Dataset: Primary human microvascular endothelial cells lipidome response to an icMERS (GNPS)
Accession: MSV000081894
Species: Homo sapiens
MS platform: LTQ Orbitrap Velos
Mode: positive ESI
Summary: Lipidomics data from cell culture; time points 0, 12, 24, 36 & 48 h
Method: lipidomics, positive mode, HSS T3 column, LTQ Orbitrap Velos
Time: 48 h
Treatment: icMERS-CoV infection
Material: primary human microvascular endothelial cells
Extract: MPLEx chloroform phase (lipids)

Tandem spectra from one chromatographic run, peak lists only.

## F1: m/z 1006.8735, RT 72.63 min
productMz: [989.871, 707.636, 659.641, 657.621, 679.584, 655.648, 651.558, 603.586, 971.887, 631.577]
relInt: [100, 23, 12, 11, 9, 8, 7, 6, 6, 5]

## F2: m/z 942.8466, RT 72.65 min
productMz: [925.889, 643.574, 641.609, 605.566, 629.559, 907.818, 925.280, 591.576, 669.616, 617.603]
relInt: [100, 46, 35, 26, 21, 21, 19, 19, 15, 13]

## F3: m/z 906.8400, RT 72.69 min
productMz: [607.526, 606.588, 605.643, 604.600, 578.546, 889.852, 579.560, 633.582, 632.603, 577.596]
relInt: [100, 98, 69, 40, 39, 36, 33, 26, 22, 14]

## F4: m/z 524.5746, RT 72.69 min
productMz: [282.315, 524.576, 436.487, 286.310, 352.394, 394.441, 268.300, 272.295, 300.326, 296.331]
relInt: [100, 28, 18, 5, 5, 4, 3, 3, 2, 2]

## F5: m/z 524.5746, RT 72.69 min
productMz: [282.354, 436.494, 286.347, 352.430, 394.453, 272.325, 300.342, 310.386, 506.572, 454.495]
relInt: [100, 53, 11, 8, 7, 6, 4, 4, 3, 2]

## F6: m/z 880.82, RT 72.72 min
productMz: [579.641, 607.631, 581.594, 578.676, 580.638, 606.683, 577.759, 863.912, 605.691, 552.606]
relInt: [100, 79, 77, 76, 75, 65, 25, 19, 17, 13]

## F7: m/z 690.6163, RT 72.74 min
productMz: [369.326, 661.789, 673.705, 672.757, 662.825, 422.443, 436.473, 660.999, 421.472, 659.877]
relInt: [100, 26, 21, 20, 9, 5, 5, 5, 4, 4]

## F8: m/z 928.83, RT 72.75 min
productMz: [607.654, 911.967, 627.623, 605.643, 911.287, 629.644, 287.263, 579.591, 341.328, 269.265]
relInt: [100, 49, 48, 33, 13, 11, 10, 7, 6, 4]

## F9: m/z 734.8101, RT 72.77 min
productMz: [717.828, 716.969, 536.712, 715.942, 370.405, 300.321, 650.744, 646.765, 183.157, 184.087]
relInt: [100, 33, 11, 9, 6, 5, 3, 2, 2, 2]

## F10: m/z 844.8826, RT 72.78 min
productMz: [827.993, 828.968, 811.037, 809.946, 537.665, 785.784, 814.011, 561.651, 789.941, 811.918]
relInt: [100, 69, 18, 17, 13, 12, 8, 7, 6, 6]

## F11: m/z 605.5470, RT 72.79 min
productMz: [605.551, 95.085, 109.101, 97.101, 135.117, 121.101, 123.117, 265.252, 111.117, 149.132]
relInt: [100, 56, 44, 34, 25, 24, 21, 20, 15, 10]

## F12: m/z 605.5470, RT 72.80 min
productMz: [265.302, 267.294, 293.284, 247.292, 321.353, 341.364, 266.293, 531.602, 135.140, 149.170]
relInt: [100, 31, 29, 25, 22, 21, 18, 16, 12, 10]

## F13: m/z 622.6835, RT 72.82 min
productMz: [604.805, 605.793, 576.760]
relInt: [100, 35, 20]

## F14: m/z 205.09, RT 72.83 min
productMz: [135.116, 149.132, 121.101, 205.088, 125.123, 104.015]
relInt: [100, 75, 71, 62, 57, 51]

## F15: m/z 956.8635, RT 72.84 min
productMz: [940.917, 658.625, 657.645, 630.628, 629.633, 939.980, 632.605, 604.561, 631.644, 603.587]
relInt: [100, 65, 46, 34, 27, 26, 25, 18, 18, 16]

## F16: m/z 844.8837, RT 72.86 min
productMz: [826.930, 827.894, 809.907, 536.712, 788.942, 812.938, 576.608, 808.969, 701.758, 578.686]
relInt: [100, 81, 24, 21, 20, 10, 8, 8, 6, 5]

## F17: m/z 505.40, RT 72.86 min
productMz: [109.101, 123.117, 95.085, 137.132, 97.101, 151.148, 152.047, 331.838, 360.917, 468.905]
relInt: [100, 86, 72, 70, 54, 50, 44, 38, 36, 36]

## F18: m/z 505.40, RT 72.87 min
productMz: [487.420, 296.315, 268.233, 123.127, 151.171, 488.361, 181.203, 211.242, 445.189, 365.344]
relInt: [100, 15, 10, 10, 9, 8, 7, 7, 6, 5]

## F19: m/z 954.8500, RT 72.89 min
productMz: [607.656, 938.006, 653.651, 633.669, 937.335, 605.642, 655.668, 936.089, 631.687, 627.616]
relInt: [100, 75, 49, 43, 41, 39, 21, 15, 11, 10]

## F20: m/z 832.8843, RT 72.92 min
productMz: [184.073, 267.268, 548.574, 239.237, 323.331, 130.086, 814.870, 476.482, 295.299, 436.415]
relInt: [100, 29, 15, 14, 11, 11, 9, 8, 7, 5]

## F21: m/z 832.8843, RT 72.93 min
productMz: [797.880, 814.916, 815.941, 508.610, 779.862, 797.073, 548.619, 184.021, 450.528, 566.709]
relInt: [100, 37, 24, 13, 11, 10, 10, 6, 6, 6]

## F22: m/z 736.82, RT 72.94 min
productMz: [719.769, 718.936, 356.387, 680.692, 717.861, 372.364, 371.442, 582.582, 357.351, 370.377]
relInt: [100, 25, 18, 12, 8, 7, 5, 4, 3, 3]

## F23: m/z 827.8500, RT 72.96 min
productMz: [809.961, 575.406, 791.941, 769.994, 323.290, 351.209, 782.024, 309.224, 809.096, 785.853]
relInt: [100, 12, 11, 8, 6, 6, 6, 6, 5, 5]

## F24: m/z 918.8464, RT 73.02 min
productMz: [619.593, 605.583, 591.578, 617.655, 901.912, 645.620, 631.599, 577.585, 603.605, 659.666]
relInt: [100, 76, 61, 59, 31, 29, 22, 16, 14, 13]

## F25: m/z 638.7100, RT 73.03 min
productMz: [620.459, 619.742, 354.041, 326.210, 325.109, 352.907]
relInt: [100, 24, 14, 8, 7, 6]

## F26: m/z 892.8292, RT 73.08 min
productMz: [591.590, 593.574, 605.592, 619.615, 579.571, 577.582, 565.534, 875.908, 633.603, 621.608]
relInt: [100, 56, 55, 51, 46, 19, 17, 12, 9, 7]

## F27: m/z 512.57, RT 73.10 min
productMz: [358.395, 357.392, 356.389, 340.385, 339.380]
relInt: [100, 97, 21, 3, 2]

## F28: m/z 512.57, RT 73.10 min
productMz: [358.415, 357.474, 356.534]
relInt: [100, 95, 21]

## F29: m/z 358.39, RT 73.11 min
productMz: [339.469, 340.450, 338.651]
relInt: [100, 52, 5]

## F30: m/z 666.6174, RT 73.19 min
productMz: [369.334, 648.734, 576.679, 647.760, 649.638, 272.298, 610.613, 300.350]
relInt: [100, 14, 11, 10, 8, 7, 5, 5]

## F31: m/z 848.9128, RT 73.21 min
productMz: [831.970, 813.944, 830.977, 796.015, 549.555, 577.587, 575.527, 773.938, 551.692, 773.113]
relInt: [100, 76, 50, 22, 20, 19, 12, 7, 5, 5]

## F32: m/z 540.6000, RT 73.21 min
productMz: [301.329, 302.333, 300.326, 283.318, 284.323, 311.349, 329.361]
relInt: [100, 49, 40, 3, 2, 2, 2]

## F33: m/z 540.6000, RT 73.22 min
productMz: [301.377, 302.318]
relInt: [100, 59]

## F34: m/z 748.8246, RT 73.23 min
productMz: [731.814, 730.868, 342.317, 356.421, 370.398, 713.834, 730.106, 341.391, 340.231, 184.159]
relInt: [100, 21, 9, 6, 5, 4, 4, 3, 3, 2]

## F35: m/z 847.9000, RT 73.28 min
productMz: [830.979, 812.961, 830.098, 829.355, 791.943, 811.931, 795.031, 591.633, 576.692, 814.023]
relInt: [100, 66, 60, 18, 9, 9, 8, 7, 7, 7]

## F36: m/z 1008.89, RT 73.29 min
productMz: [991.912, 687.707, 661.674, 653.597, 625.582, 715.734, 709.710, 707.679, 685.671, 973.982]
relInt: [100, 62, 16, 14, 14, 14, 13, 12, 7, 7]

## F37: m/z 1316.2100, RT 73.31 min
productMz: [679.802, 1298.402, 678.889, 680.891, 637.841, 636.780, 708.776, 707.870, 638.786, 1297.578]
relInt: [100, 64, 60, 55, 32, 32, 20, 19, 18, 13]

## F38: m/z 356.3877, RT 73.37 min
productMz: [339.412, 300.321, 201.216]
relInt: [100, 6, 2]

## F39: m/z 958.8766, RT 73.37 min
productMz: [660.664, 632.647, 659.721, 942.992, 631.689, 604.610, 688.723, 603.667, 687.755, 942.192]
relInt: [100, 75, 61, 51, 51, 43, 38, 37, 23, 16]

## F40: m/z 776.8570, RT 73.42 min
productMz: [759.930, 759.139, 758.113, 370.374, 300.346, 520.638, 650.814, 183.179, 197.187, 646.773]
relInt: [100, 44, 9, 8, 5, 5, 4, 3, 3, 3]

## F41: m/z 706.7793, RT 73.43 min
productMz: [689.759, 356.374, 688.724, 552.571, 618.814, 338.405, 660.830, 384.453, 677.847, 646.771]
relInt: [100, 51, 44, 28, 17, 7, 6, 5, 4, 3]

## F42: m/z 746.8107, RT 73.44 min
productMz: [729.908, 728.888, 715.925, 711.898, 716.895, 718.008, 284.217, 477.580, 605.715, 710.947]
relInt: [100, 66, 19, 15, 14, 9, 9, 8, 7, 7]

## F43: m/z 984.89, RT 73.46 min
productMz: [967.968, 685.719, 687.714, 629.663, 657.671, 601.607, 683.724, 949.954, 605.627, 603.620]
relInt: [100, 67, 26, 25, 24, 20, 18, 16, 15, 14]

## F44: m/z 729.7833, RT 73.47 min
productMz: [711.868, 702.876, 477.570, 432.528, 673.813, 461.538, 645.796, 561.780, 659.746, 433.512]
relInt: [100, 24, 23, 21, 14, 13, 12, 11, 11, 11]

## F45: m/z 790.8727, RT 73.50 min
productMz: [790.875, 534.598, 535.601, 772.865, 773.869, 538.593, 562.630, 520.583, 296.332]
relInt: [100, 11, 4, 3, 2, 1, 1, 1, 1]

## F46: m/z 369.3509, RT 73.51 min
productMz: [369.352, 147.117, 161.133, 135.117, 149.133, 109.101, 175.148, 259.242, 95.085, 243.211]
relInt: [100, 18, 16, 13, 9, 9, 8, 8, 7, 7]

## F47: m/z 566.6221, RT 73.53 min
productMz: [282.315, 566.622, 272.295, 436.487, 478.535, 244.264, 394.441, 286.310, 300.326, 352.394]
relInt: [100, 34, 12, 11, 10, 5, 5, 4, 4, 4]

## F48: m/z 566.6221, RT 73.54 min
productMz: [282.313, 566.618, 436.465, 478.560, 272.292, 394.482, 286.301, 244.278, 352.422, 300.285]
relInt: [100, 41, 29, 27, 18, 9, 9, 9, 7, 7]

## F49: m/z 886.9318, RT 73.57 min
productMz: [869.968, 869.032, 851.927, 830.889, 850.954, 854.888, 868.049, 826.987, 618.697, 562.657]
relInt: [100, 77, 20, 18, 10, 6, 5, 5, 4, 4]

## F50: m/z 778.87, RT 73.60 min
productMz: [761.905, 761.032, 356.418, 372.388, 371.374, 759.841, 370.388, 743.751, 203.179]
relInt: [100, 28, 19, 12, 7, 6, 6, 5, 2]

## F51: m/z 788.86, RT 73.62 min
productMz: [771.853, 770.856, 690.771, 753.833, 769.908, 732.780, 184.116, 730.798, 754.919, 704.822]
relInt: [100, 90, 58, 32, 20, 11, 10, 9, 8, 8]

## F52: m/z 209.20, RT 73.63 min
productMz: [149.065, 190.984, 167.086, 139.147, 153.149]
relInt: [100, 92, 52, 10, 2]

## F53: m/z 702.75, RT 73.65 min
productMz: [392.439, 364.392, 434.456, 674.807, 675.812, 378.406, 672.803, 684.782, 350.388, 658.779]
relInt: [100, 89, 80, 73, 50, 49, 40, 36, 33, 28]

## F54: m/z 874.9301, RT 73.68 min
productMz: [839.929, 857.937, 857.021, 821.936, 575.536, 800.914, 550.576, 601.656, 840.708, 856.052]
relInt: [100, 28, 16, 12, 4, 4, 4, 3, 3, 3]

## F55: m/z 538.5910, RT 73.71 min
productMz: [356.389, 338.379, 300.326, 482.530, 538.587, 160.170, 426.467, 342.373, 384.420, 408.456]
relInt: [100, 45, 20, 8, 8, 7, 6, 5, 4, 4]

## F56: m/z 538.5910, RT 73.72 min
productMz: [356.409, 300.364, 482.586, 384.438, 342.385, 426.485, 408.491, 357.105]
relInt: [100, 20, 6, 6, 5, 5, 4, 3]

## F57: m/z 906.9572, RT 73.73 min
productMz: [605.652, 607.665, 889.084, 633.690, 890.047, 606.677, 579.607, 635.724, 842.014, 872.126]
relInt: [100, 41, 23, 21, 10, 10, 10, 10, 9, 8]

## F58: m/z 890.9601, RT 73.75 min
productMz: [874.003, 856.010, 873.055, 838.006, 591.640, 622.753, 872.082, 566.640, 594.707, 617.623]
relInt: [100, 74, 65, 21, 20, 12, 12, 10, 9, 8]

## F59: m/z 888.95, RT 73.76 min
productMz: [871.079, 872.016, 854.029, 604.744, 853.103, 870.085, 836.018, 603.685, 856.966, 589.636]
relInt: [100, 91, 59, 12, 11, 11, 8, 6, 6, 6]

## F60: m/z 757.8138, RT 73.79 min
productMz: [739.912, 731.015, 519.629, 477.581, 631.748, 603.731, 561.683, 645.851, 687.840, 673.819]
relInt: [100, 15, 14, 14, 14, 14, 14, 13, 12, 12]

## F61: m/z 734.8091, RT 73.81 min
productMz: [717.886, 717.069, 356.415, 688.871, 716.256, 184.149, 580.668, 412.313, 496.653, 610.811]
relInt: [100, 19, 13, 9, 4, 4, 4, 3, 2, 2]

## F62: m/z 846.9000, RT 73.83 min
productMz: [829.964, 829.135, 812.042, 733.972, 547.546, 575.576, 793.975]
relInt: [100, 15, 8, 4, 3, 3, 3]

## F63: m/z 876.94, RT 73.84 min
productMz: [841.960, 860.010, 577.593, 859.150, 603.605, 824.009, 576.818, 575.557, 605.740, 858.259]
relInt: [100, 44, 43, 20, 17, 14, 6, 5, 4, 4]

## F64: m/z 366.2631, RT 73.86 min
productMz: [348.354, 309.211, 311.282, 349.247, 324.383, 322.385, 340.120, 320.357, 255.186, 282.282]
relInt: [100, 40, 36, 20, 20, 18, 16, 14, 12, 9]

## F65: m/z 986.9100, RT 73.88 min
productMz: [687.721, 659.701, 631.686, 603.655, 970.034, 715.783, 688.593, 713.734, 685.832, 660.655]
relInt: [100, 69, 52, 35, 34, 21, 8, 5, 5, 4]

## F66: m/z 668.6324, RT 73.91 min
productMz: [369.356, 652.163, 295.356, 650.861, 340.108, 650.241, 642.580]
relInt: [100, 14, 8, 6, 5, 2, 2]

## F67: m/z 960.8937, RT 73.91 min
productMz: [606.566, 688.665, 662.646, 634.617, 605.619, 944.918, 633.642, 661.692, 687.690, 578.553]
relInt: [100, 99, 92, 83, 76, 55, 54, 53, 52, 45]

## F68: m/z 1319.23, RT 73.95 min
productMz: [1301.477, 708.781, 694.801, 1302.421, 736.865, 1300.587, 680.750, 1261.408, 692.762, 1283.519]
relInt: [100, 40, 30, 22, 21, 19, 17, 17, 16, 16]

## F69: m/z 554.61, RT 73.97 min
productMz: [554.615, 357.392, 358.395, 356.388, 297.334, 535.601, 283.319, 296.331, 284.322, 282.315]
relInt: [100, 38, 32, 12, 10, 8, 7, 5, 4, 4]

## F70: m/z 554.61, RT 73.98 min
productMz: [358.428, 535.651, 536.659, 521.685, 283.315]
relInt: [100, 5, 2, 2, 2]

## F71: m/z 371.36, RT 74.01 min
productMz: [244.213, 245.209, 289.244, 259.211, 234.217, 261.325, 260.264, 258.215, 162.197, 204.163]
relInt: [100, 91, 68, 65, 64, 64, 59, 57, 56, 53]

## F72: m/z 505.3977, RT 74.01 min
productMz: [109.101, 137.133, 123.117, 324.034, 203.211, 485.495, 109.996, 374.456, 345.379, 224.103]
relInt: [100, 97, 89, 65, 62, 62, 61, 57, 57, 55]

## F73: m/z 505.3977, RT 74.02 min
productMz: [487.503, 505.404, 447.151, 488.414, 497.054, 137.162, 393.225, 470.510, 445.393, 469.496]
relInt: [100, 96, 19, 19, 14, 13, 11, 11, 10, 10]

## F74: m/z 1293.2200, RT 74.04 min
productMz: [1275.385, 1041.922, 1257.634, 1235.340, 1040.039, 1233.413, 708.928, 1276.329, 1264.796, 680.743]
relInt: [100, 19, 13, 10, 9, 9, 9, 8, 8, 7]

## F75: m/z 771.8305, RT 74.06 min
productMz: [753.901, 744.928, 502.573, 519.590, 715.935, 474.546, 687.807, 645.762, 673.797, 503.611]
relInt: [100, 38, 22, 18, 16, 15, 15, 14, 13, 13]

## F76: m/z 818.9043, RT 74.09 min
productMz: [818.906, 562.629, 800.897, 563.632, 534.598, 801.901, 506.566, 590.660, 591.665, 535.601]
relInt: [100, 8, 4, 3, 3, 3, 3, 3, 1, 1]

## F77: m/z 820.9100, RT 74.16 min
productMz: [802.032, 563.739, 562.741, 591.752, 507.663, 535.711, 803.081]
relInt: [100, 25, 12, 9, 9, 8, 5]

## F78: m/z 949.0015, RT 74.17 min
productMz: [649.672, 647.663, 675.688, 677.711, 661.648, 689.679, 577.537, 563.538, 663.696, 549.524]
relInt: [100, 99, 93, 84, 32, 28, 28, 25, 24, 22]

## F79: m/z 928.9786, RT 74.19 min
productMz: [912.035, 911.088, 894.010, 872.975, 910.099, 893.012, 897.036, 629.657, 605.665, 883.048]
relInt: [100, 60, 18, 11, 8, 5, 5, 5, 4, 4]

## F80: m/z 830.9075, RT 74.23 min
productMz: [812.912, 813.910, 732.816, 795.928, 798.920, 772.885, 774.882, 794.859, 746.845, 788.929]
relInt: [100, 78, 55, 26, 12, 11, 11, 10, 9, 7]

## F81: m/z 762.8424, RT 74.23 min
productMz: [762.844, 184.073, 300.326, 356.389, 338.378, 590.621, 608.633, 282.315, 744.831, 506.572]
relInt: [100, 38, 12, 8, 7, 6, 5, 5, 4, 4]

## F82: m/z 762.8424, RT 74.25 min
productMz: [745.837, 745.051, 590.683, 608.632, 300.308, 716.877, 184.119, 744.201, 356.376, 524.612]
relInt: [100, 45, 23, 21, 20, 12, 11, 11, 10, 9]

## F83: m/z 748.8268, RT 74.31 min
productMz: [731.814, 748.825, 730.950, 702.882, 618.634, 552.596, 594.699, 338.375, 636.823, 300.284]
relInt: [100, 97, 28, 15, 7, 7, 6, 5, 5, 5]

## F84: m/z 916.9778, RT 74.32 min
productMz: [881.934, 900.003, 863.965, 899.067, 843.009, 897.990, 882.657]
relInt: [100, 24, 14, 13, 3, 2, 2]

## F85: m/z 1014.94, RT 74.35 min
productMz: [687.661, 659.666, 715.702, 998.013, 603.577, 631.618, 997.390, 743.754, 713.778, 979.993]
relInt: [100, 73, 56, 30, 15, 12, 4, 3, 3, 2]

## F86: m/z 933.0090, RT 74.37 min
productMz: [916.107, 898.128, 915.216, 880.029, 633.733, 605.685, 914.137, 897.174, 631.797, 659.783]
relInt: [100, 92, 49, 29, 13, 13, 9, 8, 6, 5]

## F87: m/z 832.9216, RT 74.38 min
productMz: [816.035, 815.060, 576.747, 520.780, 590.839, 577.755, 734.930, 798.000, 300.361]
relInt: [100, 91, 15, 13, 10, 7, 6, 6, 5]

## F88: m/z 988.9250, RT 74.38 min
productMz: [633.585, 689.644, 715.667, 577.771, 334.211, 95.085, 340.662, 100.975, 789.707, 129.966]
relInt: [100, 75, 63, 42, 36, 36, 35, 33, 33, 33]

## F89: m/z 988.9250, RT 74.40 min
productMz: [689.671, 633.621, 715.712, 605.590, 687.695, 971.901, 661.659, 577.532, 603.578, 743.694]
relInt: [100, 85, 69, 55, 51, 37, 33, 32, 27, 4]

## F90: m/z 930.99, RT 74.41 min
productMz: [914.085, 913.221, 896.084, 631.688, 912.206, 878.205, 895.060, 603.618, 606.695, 629.671]
relInt: [100, 75, 64, 17, 16, 9, 9, 8, 8, 7]

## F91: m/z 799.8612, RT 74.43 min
productMz: [781.960, 771.073, 474.545, 558.759, 772.975, 517.670, 561.744, 781.053, 673.900, 631.769]
relInt: [100, 19, 17, 17, 14, 14, 13, 11, 11, 11]

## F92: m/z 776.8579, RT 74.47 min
productMz: [776.859, 300.326, 272.295, 296.331, 356.389, 758.849, 268.300, 282.316, 216.233, 97.101]
relInt: [100, 24, 11, 5, 5, 4, 3, 2, 1, 1]

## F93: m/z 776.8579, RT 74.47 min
productMz: [759.857, 758.917, 300.282, 272.273, 356.346, 730.838, 296.316, 758.033]
relInt: [100, 38, 35, 13, 9, 4, 4, 3]

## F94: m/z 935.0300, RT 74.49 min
productMz: [917.046, 899.998, 899.015, 918.013, 879.747, 916.178, 882.029]
relInt: [100, 15, 13, 10, 8, 8, 3]

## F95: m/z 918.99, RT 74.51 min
productMz: [883.969, 901.952, 865.926, 900.997, 883.260, 595.654, 323.327, 594.780, 899.956, 324.350]
relInt: [100, 47, 15, 14, 6, 5, 4, 3, 3, 3]

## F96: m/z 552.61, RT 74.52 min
productMz: [356.408, 534.633, 296.351, 535.629, 297.340, 300.291, 352.367]
relInt: [100, 56, 35, 30, 8, 5, 4]

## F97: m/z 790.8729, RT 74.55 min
productMz: [773.998, 773.056, 592.785, 605.761, 771.958, 552.742, 534.755, 745.036, 758.925, 756.033]
relInt: [100, 34, 18, 10, 5, 4, 4, 4, 4, 3]

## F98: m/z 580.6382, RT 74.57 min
productMz: [426.525, 562.739, 563.748, 520.676, 427.147]
relInt: [100, 12, 4, 3, 3]

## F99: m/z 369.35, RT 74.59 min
productMz: [243.244, 161.154, 203.214, 135.114, 257.256, 287.276, 147.111, 189.178, 175.170, 215.205]
relInt: [100, 72, 63, 61, 60, 59, 58, 50, 47, 43]

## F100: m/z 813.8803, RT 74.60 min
productMz: [795.969, 787.007, 561.668, 544.661, 757.916, 558.700, 729.847, 687.836, 603.714, 659.806]
relInt: [100, 33, 15, 14, 13, 13, 12, 12, 12, 11]
